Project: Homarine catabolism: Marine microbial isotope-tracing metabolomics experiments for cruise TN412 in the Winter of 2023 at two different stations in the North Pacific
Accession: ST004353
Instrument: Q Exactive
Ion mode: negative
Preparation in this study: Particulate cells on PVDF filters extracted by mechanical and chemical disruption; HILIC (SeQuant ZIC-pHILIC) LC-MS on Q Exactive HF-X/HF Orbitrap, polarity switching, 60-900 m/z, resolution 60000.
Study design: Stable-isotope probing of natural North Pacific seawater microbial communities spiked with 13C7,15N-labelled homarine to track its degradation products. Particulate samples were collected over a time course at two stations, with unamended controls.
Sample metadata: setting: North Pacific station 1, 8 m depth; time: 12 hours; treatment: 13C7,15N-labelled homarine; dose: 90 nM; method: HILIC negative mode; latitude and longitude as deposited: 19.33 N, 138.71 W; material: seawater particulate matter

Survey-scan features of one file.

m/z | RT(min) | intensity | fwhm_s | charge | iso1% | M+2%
119.024 | 4.16 | 2.4e5 | 10 | - | - | -
161.046 | 4.16 | 2.3e5 | 23 | - | - | -
146.035 | 4.16 | 2.3e5 | 12 | - | - | -
213.089 | 4.16 | 2.3e5 | 10 | - | - | -
112.040 | 4.16 | 2.2e5 | 4 | - | - | -
216.089 | 4.16 | 2.2e5 | 12 | - | - | -
148.062 | 4.16 | 2.0e5 | 10 | - | - | -
164.082 | 4.16 | 2.0e5 | 27 | - | - | -
191.093 | 4.16 | 1.9e5 | 29 | - | - | -
98.024 | 4.16 | 1.8e5 | 113 | - | - | -
178.062 | 4.16 | 1.8e5 | 4 | - | - | -
119.048 | 4.16 | 1.8e5 | 4 | - | - | -
139.050 | 4.16 | 1.7e5 | 5 | - | - | -
156.056 | 4.16 | 1.7e5 | 29 | - | - | -
203.093 | 4.16 | 1.7e5 | 16 | - | - | -
151.062 | 4.16 | 1.7e5 | 17 | - | - | -
174.067 | 4.16 | 1.7e5 | 11 | - | - | -
166.062 | 4.16 | 1.7e5 | 4 | - | - | -
228.089 | 4.16 | 1.6e5 | 5 | - | - | -
204.089 | 4.16 | 1.6e5 | 14 | - | - | -
122.071 | 4.16 | 1.5e5 | 24 | - | - | -
94.040 | 4.16 | 1.5e5 | 9 | - | - | -
193.073 | 4.16 | 1.5e5 | 5 | - | - | -
243.100 | 4.16 | 1.5e5 | 7 | - | - | -
223.074 | 4.16 | 1.5e5 | 5 | - | - | -
215.105 | 4.16 | 1.4e5 | 5 | - | - | -
140.046 | 4.16 | 1.4e5 | 6 | - | - | -
112.051 | 4.16 | 1.4e5 | 5 | - | - | -
149.082 | 4.16 | 1.3e5 | 7 | - | - | -
218.105 | 4.16 | 1.3e5 | 5 | - | - | -
199.073 | 4.16 | 1.3e5 | 6 | - | - | -
164.046 | 4.16 | 1.3e5 | 20 | - | - | -
211.073 | 4.16 | 1.3e5 | 22 | - | - | -
191.057 | 4.16 | 1.3e5 | 10 | - | - | -
154.061 | 4.16 | 1.2e5 | 9 | - | - | -
196.062 | 4.16 | 1.2e5 | 29 | - | - | -
110.071 | 4.16 | 1.2e5 | 4 | - | - | -
113.035 | 4.16 | 1.2e5 | 44 | - | - | -
201.089 | 4.16 | 1.2e5 | 10 | - | - | -
151.050 | 4.16 | 1.1e5 | 5 | - | - | -
146.046 | 4.16 | 1.1e5 | 8 | - | - | -
241.084 | 4.16 | 1.1e5 | 8 | - | - | -
138.030 | 4.16 | 1.1e5 | 6 | - | - | -
139.061 | 4.16 | 1.0e5 | 9 | - | - | -
94.004 | 4.16 | 1.0e5 | 11 | - | - | -
200.057 | 4.16 | 1.0e5 | 14 | - | - | -
147.030 | 4.16 | 1.0e5 | 11 | - | - | -
169.051 | 4.16 | 9.8e4 | 39 | - | - | -
152.082 | 4.16 | 9.5e4 | 7 | - | - | -
187.073 | 4.16 | 9.3e4 | 25 | - | - | -
205.073 | 4.16 | 9.3e4 | 4 | - | - | -
125.046 | 4.16 | 9.1e4 | 5 | - | - | -
217.084 | 4.16 | 9.1e4 | 5 | - | - | -
115.050 | 4.16 | 9.1e4 | 5 | - | - | -
99.055 | 4.16 | 9.1e4 | 16 | - | - | -
141.066 | 4.16 | 9.0e4 | 10 | - | - | -
189.089 | 4.16 | 8.8e4 | 11 | - | - | -
257.116 | 4.16 | 8.8e4 | 8 | - | - | -
159.030 | 4.16 | 8.7e4 | 25 | - | - | -
231.100 | 4.16 | 8.3e4 | 4 | - | - | -
178.073 | 4.16 | 8.1e4 | 16 | - | - | -
180.077 | 4.16 | 7.5e4 | 11 | - | - | -
170.072 | 4.16 | 7.5e4 | 9 | - | - | -
242.105 | 4.16 | 7.4e4 | 48 | - | - | -
177.041 | 4.16 | 7.1e4 | 12 | - | - | -
226.073 | 4.16 | 7.0e4 | 9 | - | - | -
282.111 | 4.16 | 6.9e4 | 8 | - | - | -
253.120 | 4.16 | 6.8e4 | 7 | - | - | -
80.024 | 4.16 | 6.7e4 | 5 | - | - | -
108.044 | 4.16 | 6.6e4 | 15 | - | - | -
207.088 | 4.16 | 6.5e4 | 6 | - | - | -
93.019 | 4.16 | 6.5e4 | 16 | - | - | -
252.100 | 4.16 | 6.3e4 | 27 | - | - | -
129.045 | 4.16 | 6.2e4 | 36 | - | - | -
68.024 | 4.16 | 6.0e4 | 9 | - | - | -
232.084 | 4.16 | 6.0e4 | 6 | - | - | -
165.041 | 4.16 | 5.8e4 | 25 | - | - | -
203.057 | 4.16 | 5.8e4 | 8 | - | - | -
72.992 | 4.16 | 5.7e4 | 29 | - | - | -
270.111 | 4.16 | 5.7e4 | 5 | - | - | -
182.047 | 4.16 | 5.7e4 | 24 | - | - | -
162.030 | 4.16 | 5.1e4 | 13 | - | - | -
226.109 | 4.16 | 5.0e4 | 17 | - | - | -
172.051 | 4.16 | 4.8e4 | 22 | - | - | -
61.017 | 4.18 | 2.2e5 | 5 | - | - | -
110.043 | 4.18 | 1.5e5 | 25 | - | - | -
176.093 | 4.18 | 6.5e4 | 17 | - | - | -
158.055 | 4.18 | 5.5e4 | 16 | - | - | -
93.045 | 4.19 | 2.1e5 | 36 | - | - | -
118.040 | 4.21 | 5.3e5 | 4 | - | - | -
80.964 | 4.21 | 4.0e5 | 228 | - | - | -
61.004 | 4.21 | 5.4e4 | 20 | - | - | -
107.037 | 4.23 | 1.5e5 | 39 | - | - | -
148.070 | 4.23 | 6.0e4 | 43 | - | - | -
214.081 | 4.24 | 1.7e5 | 23 | - | - | -
107.060 | 4.24 | 4.7e4 | 30 | - | - | -
293.176 | 4.26 | 5.3e4 | 64 | - | - | -
61.000 | 4.27 | 4.0e5 | 72 | - | - | -
170.046 | 4.27 | 6.2e4 | 91 | - | - | -
215.068 | 4.27 | 5.0e4 | 21 | - | - | -
61.998 | 4.29 | 1.1e5 | 126 | - | - | -
121.029 | 4.29 | 6.5e4 | 6 | - | - | -
215.009 | 4.29 | 5.1e4 | 13 | - | - | -
93.028 | 4.33 | 9.3e4 | 11 | - | - | -
158.035 | 4.33 | 7.0e4 | 68 | - | - | -
126.066 | 4.33 | 5.5e4 | 10 | - | - | -
187.081 | 4.33 | 5.3e4 | 10 | - | - | -
132.019 | 4.35 | 5.8e4 | 18 | - | - | -
184.007 | 4.36 | 6.2e4 | 77 | - | - | -
170.996 | 4.38 | 5.7e4 | 63 | - | - | -
64.018 | 4.38 | 4.8e4 | 6 | - | - | -
61.027 | 4.39 | 8.2e4 | 32 | - | - | -
85.028 | 4.41 | 2.0e5 | 98 | - | - | -
149.054 | 4.41 | 7.2e4 | 26 | - | - | -
97.003 | 4.42 | 4.6e4 | 13 | - | - | -
124.059 | 4.42 | 4.6e4 | 6 | - | - | -
257.115 | 4.44 | 4.8e4 | 15 | - | - | -
95.975 | 4.46 | 5.3e4 | 22 | - | - | -
144.975 | 4.46 | 5.2e4 | 46 | - | - | -
187.098 | 4.46 | 5.1e4 | 29 | - | - | -
473.283 | 4.46 | 4.8e4 | 18 | - | - | -
114.935 | 4.47 | 6.0e4 | 33 | - | - | -
214.081 | 4.49 | 1.7e5 | 36 | - | - | -
117.020 | 4.49 | 7.3e4 | 20 | - | - | -
132.039 | 4.49 | 5.3e4 | 54 | - | - | -
91.021 | 4.50 | 1.5e5 | 61 | - | - | -
121.028 | 4.50 | 6.2e4 | 10 | - | - | -
160.972 | 4.52 | 7.0e4 | 9 | - | - | -
80.916 | 4.53 | 4.9e4 | 18 | - | - | -
176.046 | 4.55 | 6.9e4 | 12 | - | - | -
120.043 | 4.55 | 4.9e4 | 7 | - | - | -
110.975 | 4.56 | 2.2e5 | 13 | - | - | -
139.062 | 4.56 | 4.8e4 | 19 | - | - | -
129.091 | 4.59 | 5.7e4 | 86 | - | - | -
192.089 | 4.59 | 5.0e4 | 9 | - | - | -
215.105 | 4.59 | 4.7e4 | 9 | - | - | -
61.017 | 4.61 | 2.4e5 | 7 | - | - | -
212.132 | 4.61 | 5.3e4 | 238 | - | - | -
61.017 | 4.63 | 1.2e5 | 16 | - | - | -
61.027 | 4.63 | 7.6e4 | 19 | - | - | -
154.087 | 4.64 | 7.0e4 | 36 | - | - | -
89.023 | 4.64 | 5.3e4 | 49 | - | - | -
82.953 | 4.66 | 2.9e5 | 12 | - | - | -
293.176 | 4.66 | 6.6e4 | 51 | - | - | -
218.068 | 4.67 | 4.6e4 | 14 | - | - | -
180.071 | 4.69 | 6.2e4 | 8 | - | - | -
312.902 | 4.69 | 4.6e4 | 11 | - | - | -
61.036 | 4.70 | 7.5e4 | 59 | - | - | -
80.024 | 4.70 | 5.6e4 | 10 | - | - | -
84.950 | 4.72 | 1.4e5 | 11 | - | - | -
208.110 | 4.72 | 7.6e4 | 25 | - | - | -
215.009 | 4.72 | 4.9e4 | 32 | - | - | -
97.040 | 4.75 | 2.4e5 | 25 | - | - | -
61.001 | 4.76 | 3.0e5 | 14 | - | - | -
148.112 | 4.78 | 4.6e4 | 18 | - | - | -
103.039 | 4.79 | 1.2e5 | 32 | - | - | -
123.067 | 4.83 | 2.0e5 | 65 | - | - | -
223.073 | 4.83 | 7.0e4 | 25 | - | - | -
108.032 | 4.83 | 6.1e4 | 68 | - | - | -
182.047 | 4.83 | 5.7e4 | 19 | - | - | -
217.084 | 4.83 | 5.7e4 | 4 | - | - | -
149.071 | 4.83 | 4.9e4 | 30 | - | - | -
122.035 | 4.84 | 5.4e5 | 88 | - | - | -
186.078 | 4.84 | 5.2e5 | 28 | - | - | -
173.083 | 4.84 | 4.6e5 | 27 | - | - | -
96.056 | 4.84 | 4.3e5 | 134 | - | - | -
107.024 | 4.84 | 3.9e5 | 29 | - | - | -
97.040 | 4.84 | 3.4e5 | 16 | - | - | -
121.040 | 4.84 | 3.3e5 | 38 | - | - | -
161.082 | 4.84 | 2.7e5 | 24 | - | - | -
174.078 | 4.84 | 2.3e5 | 6 | - | - | -
160.062 | 4.84 | 2.1e5 | 33 | - | - | -
84.019 | 4.84 | 1.9e5 | 6 | - | - | -
188.094 | 4.84 | 1.8e5 | 7 | - | - | -
117.020 | 4.84 | 1.5e5 | 18 | - | - | -
109.051 | 4.84 | 1.4e5 | 6 | - | - | -
98.035 | 4.84 | 1.4e5 | 65 | - | - | -
147.030 | 4.84 | 1.2e5 | 17 | - | - | -
119.035 | 4.84 | 1.2e5 | 4 | - | - | -
137.071 | 4.84 | 9.6e4 | 24 | - | - | -
143.035 | 4.84 | 9.4e4 | 23 | - | - | -
127.050 | 4.84 | 9.4e4 | 25 | - | - | -
119.048 | 4.84 | 8.3e4 | 4 | - | - | -
199.062 | 4.84 | 8.2e4 | 54 | - | - | -
141.066 | 4.84 | 8.0e4 | 36 | - | - | -
137.054 | 4.84 | 7.5e4 | 26 | - | - | -
179.093 | 4.84 | 6.8e4 | 5 | - | - | -
158.054 | 4.84 | 6.6e4 | 41 | - | - | -
152.082 | 4.84 | 6.5e4 | 26 | - | - | -
164.065 | 4.84 | 6.2e4 | 72 | - | - | -
126.066 | 4.84 | 6.0e4 | 6 | - | - | -
251.105 | 4.84 | 5.9e4 | 20 | - | - | -
158.035 | 4.84 | 5.7e4 | 17 | - | - | -
160.070 | 4.84 | 5.6e4 | 59 | - | - | -
126.030 | 4.84 | 5.5e4 | 16 | - | - | -
215.105 | 4.84 | 5.5e4 | 17 | - | - | -
239.140 | 4.84 | 5.4e4 | 35 | - | - | -
257.116 | 4.84 | 5.2e4 | 17 | - | - | -
170.072 | 4.84 | 5.2e4 | 18 | - | - | -
68.024 | 4.84 | 5.1e4 | 9 | - | - | -
116.034 | 4.84 | 5.0e4 | 34 | - | - | -
226.110 | 4.84 | 4.9e4 | 7 | - | - | -
135.038 | 4.84 | 4.9e4 | 11 | - | - | -
129.045 | 4.87 | 4.7e4 | 9 | - | - | -
207.088 | 4.90 | 8.3e4 | 25 | - | - | -
205.073 | 4.90 | 7.6e4 | 43 | - | - | -
61.004 | 4.90 | 4.9e4 | 6 | - | - | -
129.055 | 4.92 | 5.8e4 | 60 | - | - | -
134.035 | 4.93 | 5.2e5 | 6 | - | - | -
172.070 | 4.93 | 6.0e4 | 41 | - | - | -
100.003 | 4.93 | 5.1e4 | 9 | - | - | -
63.999 | 4.95 | 8.2e4 | 248 | - | - | -
176.093 | 4.95 | 6.2e4 | 38 | - | - | -
107.060 | 4.95 | 4.9e4 | 28 | - | - | -
187.098 | 4.96 | 6.5e4 | 38 | - | - | -
241.084 | 4.96 | 6.3e4 | 42 | - | - | -
134.059 | 4.98 | 1.1e5 | 32 | - | - | -
76.969 | 4.99 | 2.8e5 | 103 | - | - | -
73.016 | 4.99 | 7.5e4 | 120 | - | - | -
155.001 | 5.02 | 7.9e4 | 22 | - | - | -
66.017 | 5.02 | 6.5e4 | 18 | - | - | -
97.003 | 5.02 | 5.3e4 | 62 | - | - | -
64.005 | 5.02 | 5.3e4 | 8 | - | - | -
92.013 | 5.02 | 4.9e4 | 5 | - | - | -
134.046 | 5.04 | 1.5e5 | 16 | - | - | -
61.998 | 5.04 | 1.2e5 | 50 | - | - | -
272.019 | 5.04 | 5.2e4 | 6 | - | - | -
134.035 | 5.05 | 5.4e5 | 15 | - | - | -
61.001 | 5.05 | 4.0e5 | 60 | - | - | -
104.024 | 5.05 | 1.7e5 | 20 | - | - | -
92.032 | 5.05 | 1.7e5 | 31 | - | - | -
137.054 | 5.05 | 6.3e4 | 31 | - | - | -
115.014 | 5.05 | 5.0e4 | 5 | - | - | -
108.044 | 5.05 | 4.9e4 | 18 | - | - | -
177.041 | 5.05 | 4.8e4 | 15 | - | - | -
64.018 | 5.07 | 4.8e4 | 10 | - | - | -
139.006 | 5.08 | 5.4e4 | 10 | - | - | -
61.004 | 5.10 | 7.1e4 | 37 | - | - | -
61.017 | 5.12 | 2.2e5 | 9 | - | - | -
146.046 | 5.12 | 9.4e4 | 10 | - | - | -
61.027 | 5.15 | 7.8e4 | 15 | - | - | -
232.084 | 5.16 | 5.9e4 | 18 | - | - | -
203.057 | 5.16 | 4.6e4 | 7 | - | - | -
215.093 | 5.18 | 7.1e4 | 48 | - | - | -
170.996 | 5.19 | 4.9e4 | 54 | - | - | -
134.046 | 5.21 | 2.5e5 | 21 | - | - | -
473.283 | 5.21 | 5.5e4 | 46 | - | - | -
199.170 | 5.22 | 6.5e4 | 5 | - | - | -
139.062 | 5.22 | 5.8e4 | 23 | - | - | -
87.008 | 5.24 | 8.1e4 | 40 | - | - | -
211.912 | 5.25 | 4.6e4 | 4 | - | - | -
61.017 | 5.27 | 1.3e5 | 21 | - | - | -
192.089 | 5.27 | 5.4e4 | 30 | - | - | -
272.019 | 5.27 | 4.6e4 | 5 | - | - | -
312.011 | 5.28 | 5.0e4 | 25 | - | - | -
135.055 | 5.30 | 1.8e5 | 22 | - | - | -
115.039 | 5.30 | 1.2e5 | 44 | - | - | -
166.062 | 5.30 | 1.1e5 | 73 | - | - | -
201.089 | 5.30 | 1.0e5 | 8 | - | - | -
96.044 | 5.30 | 8.2e4 | 33 | - | - | -
199.062 | 5.30 | 6.6e4 | 14 | - | - | -
74.990 | 5.30 | 6.0e4 | 14 | - | - | -
61.037 | 5.30 | 5.2e4 | 14 | - | - | -
176.046 | 5.30 | 4.7e4 | 19 | - | - | -
185.046 | 5.30 | 4.7e4 | 6 | - | - | -
93.000 | 5.33 | 2.7e5 | 15 | - | - | -
155.035 | 5.33 | 8.9e4 | 17 | - | - | -
193.073 | 5.33 | 8.3e4 | 40 | - | - | -
223.074 | 5.33 | 6.1e4 | 39 | - | - | -
124.059 | 5.33 | 5.7e4 | 7 | - | - | -
226.110 | 5.33 | 5.1e4 | 32 | - | - | -
226.073 | 5.33 | 5.0e4 | 25 | - | - | -
176.065 | 5.33 | 4.9e4 | 7 | - | - | -
151.070 | 5.33 | 4.8e4 | 14 | - | - | -
126.030 | 5.33 | 4.7e4 | 13 | - | - | -
66.009 | 5.34 | 5.7e5 | 27 | - | - | -
107.024 | 5.34 | 3.8e5 | 37 | - | - | -
61.027 | 5.34 | 7.1e4 | 30 | - | - | -
132.019 | 5.34 | 6.5e4 | 24 | - | - | -
149.071 | 5.34 | 5.6e4 | 27 | - | - | -
123.030 | 5.34 | 5.0e4 | 31 | - | - | -
128.034 | 5.34 | 4.9e4 | 11 | - | - | -
96.019 | 5.34 | 4.9e4 | 10 | - | - | -
148.070 | 5.34 | 4.7e4 | 17 | - | - | -
134.035 | 5.36 | 5.3e5 | 9 | - | - | -
111.019 | 5.36 | 1.9e5 | 32 | - | - | -
191.057 | 5.36 | 7.7e4 | 20 | - | - | -
164.057 | 5.36 | 6.8e4 | 15 | - | - | -
71.013 | 5.36 | 6.3e4 | 7 | - | - | -
154.061 | 5.36 | 5.3e4 | 61 | - | - | -
184.007 | 5.36 | 5.0e4 | 62 | - | - | -
97.040 | 5.38 | 2.6e5 | 41 | - | - | -
214.082 | 5.38 | 1.4e5 | 7 | - | - | -
61.001 | 5.39 | 3.5e5 | 27 | - | - | -
157.012 | 5.39 | 4.6e4 | 25 | - | - | -
239.140 | 5.41 | 4.9e4 | 38 | - | - | -
211.097 | 5.41 | 4.6e4 | 22 | - | - | -
61.036 | 5.42 | 6.8e4 | 19 | - | - | -
64.018 | 5.42 | 5.3e4 | 9 | - | - | -
72.992 | 5.44 | 6.9e4 | 36 | - | - | -
172.051 | 5.47 | 5.5e4 | 43 | - | - | -
293.176 | 5.48 | 6.7e4 | 23 | - | - | -
257.116 | 5.48 | 5.4e4 | 24 | - | - | -
251.105 | 5.50 | 5.1e4 | 25 | - | - | -
110.071 | 5.50 | 4.7e4 | 18 | - | - | -
141.001 | 5.55 | 1.1e5 | 191 | - | - | -
178.026 | 5.56 | 7.1e4 | 26 | - | - | -
187.098 | 5.58 | 7.1e4 | 29 | - | - | -
80.024 | 5.61 | 4.8e4 | 10 | - | - | -
151.039 | 5.62 | 5.1e4 | 7 | - | - | -
108.044 | 5.64 | 5.7e4 | 22 | - | - | -
71.013 | 5.64 | 5.7e4 | 13 | - | - | -
100.003 | 5.64 | 5.2e4 | 11 | - | - | -
214.109 | 5.64 | 4.9e4 | 15 | - | - | -
177.041 | 5.64 | 4.8e4 | 20 | - | - | -
178.073 | 5.64 | 4.8e4 | 29 | - | - | -
128.034 | 5.64 | 4.7e4 | 6 | - | - | -
214.082 | 5.65 | 1.6e5 | 9 | - | - | -
207.066 | 5.67 | 8.7e4 | 25 | - | - | -
227.105 | 5.67 | 7.8e4 | 34 | - | - | -
218.105 | 5.67 | 7.4e4 | 55 | - | - | -
357.062 | 5.67 | 6.0e4 | 23 | - | - | -
242.105 | 5.67 | 6.0e4 | 59 | - | - | -
147.056 | 5.67 | 5.8e4 | 56 | - | - | -
137.054 | 5.67 | 4.9e4 | 11 | - | - | -
269.116 | 5.67 | 4.7e4 | 12 | - | - | -
61.027 | 5.68 | 6.8e4 | 6 | - | - | -
96.959 | 5.70 | 5.3e4 | 14 | - | - | -
132.019 | 5.72 | 5.1e4 | 11 | - | - | -
180.077 | 5.73 | 4.8e4 | 17 | - | - | -
64.018 | 5.75 | 4.6e4 | 31 | - | - | -
134.054 | 5.76 | 6.5e4 | 55 | - | - | -
185.046 | 5.81 | 5.2e4 | 29 | - | - | -
198.078 | 5.82 | 3.3e5 | 10 | - | - | -
61.017 | 5.82 | 2.7e5 | 7 | - | - | -
151.062 | 5.82 | 1.3e5 | 5 | - | - | -
239.105 | 5.82 | 1.2e5 | 4 | - | - | -
228.089 | 5.82 | 1.2e5 | 11 | - | - | -
131.061 | 5.82 | 9.5e4 | 6 | - | - | -
201.089 | 5.82 | 9.4e4 | 5 | - | - | -
61.027 | 5.82 | 8.6e4 | 10 | - | - | -
197.083 | 5.82 | 6.4e4 | 45 | - | - | -
179.093 | 5.82 | 5.3e4 | 40 | - | - | -
172.051 | 5.82 | 4.8e4 | 6 | - | - | -
129.045 | 5.82 | 4.8e4 | 10 | - | - | -
119.060 | 5.84 | 2.5e5 | 109 | - | - | -
107.037 | 5.84 | 1.9e5 | 51 | - | - | -
104.024 | 5.84 | 1.8e5 | 5 | - | - | -
158.046 | 5.84 | 1.5e5 | 13 | - | - | -
84.044 | 5.84 | 1.4e5 | 16 | - | - | -
110.024 | 5.84 | 6.7e4 | 23 | - | - | -
126.066 | 5.84 | 5.8e4 | 21 | - | - | -
176.046 | 5.84 | 5.5e4 | 12 | - | - | -
160.070 | 5.84 | 5.5e4 | 19 | - | - | -
64.005 | 5.84 | 5.2e4 | 15 | - | - | -
148.070 | 5.84 | 5.2e4 | 16 | - | - | -
149.054 | 5.84 | 5.2e4 | 16 | - | - | -
132.039 | 5.84 | 5.1e4 | 29 | - | - | -
132.019 | 5.84 | 4.8e4 | 6 | - | - | -
61.017 | 5.85 | 8.5e4 | 17 | - | - | -
115.050 | 5.85 | 7.1e4 | 41 | - | - | -
61.005 | 5.85 | 7.1e4 | 6 | - | - | -
187.081 | 5.85 | 6.0e4 | 21 | - | - | -
195.067 | 5.85 | 5.8e4 | 6 | - | - | -
141.066 | 5.85 | 5.8e4 | 13 | - | - | -
158.055 | 5.85 | 5.7e4 | 41 | - | - | -
107.060 | 5.85 | 4.7e4 | 27 | - | - | -
337.907 | 5.87 | 5.4e4 | 17 | - | - | -
93.028 | 5.88 | 7.3e4 | 6 | - | - | -
170.047 | 5.90 | 5.6e4 | 24 | - | - | -
124.059 | 5.90 | 4.7e4 | 19 | - | - | -
82.029 | 5.91 | 5.4e5 | 6 | - | - | -
176.082 | 5.91 | 1.0e5 | 12 | - | - | -
96.976 | 5.91 | 8.5e4 | 67 | - | - | -
224.094 | 5.91 | 8.5e4 | 18 | - | - | -
241.084 | 5.91 | 5.1e4 | 14 | - | - | -
62.984 | 5.93 | 1.5e5 | 8 | - | - | -
63.991 | 5.94 | 2.9e5 | 15 | - | - | -
114.935 | 5.94 | 7.4e4 | 99 | - | - | -
121.028 | 5.97 | 6.8e4 | 39 | - | - | -
86.024 | 6.00 | 4.3e5 | 295 | - | - | -
62.991 | 6.00 | 6.5e4 | 13 | - | - | -
68.024 | 6.00 | 5.8e4 | 6 | - | - | -
95.024 | 6.02 | 4.4e5 | 31 | - | - | -
146.046 | 6.02 | 1.0e5 | 4 | - | - | -
61.004 | 6.02 | 8.9e4 | 12 | - | - | -
61.027 | 6.02 | 7.3e4 | 10 | - | - | -
158.035 | 6.02 | 6.3e4 | 29 | - | - | -
110.024 | 6.02 | 6.1e4 | 5 | - | - | -
116.034 | 6.02 | 5.2e4 | 15 | - | - | -
172.051 | 6.02 | 4.8e4 | 13 | - | - | -
123.030 | 6.02 | 4.7e4 | 28 | - | - | -
129.091 | 6.04 | 4.8e4 | 17 | - | - | -
215.010 | 6.08 | 5.9e4 | 12 | - | - | -
129.018 | 6.10 | 7.4e4 | 38 | - | - | -
131.061 | 6.10 | 5.5e4 | 26 | - | - | -
97.003 | 6.11 | 5.0e4 | 23 | - | - | -
199.170 | 6.14 | 5.2e4 | 15 | - | - | -
91.039 | 6.16 | 1.1e5 | 14 | - | - | -
154.087 | 6.16 | 6.0e4 | 47 | - | - | -
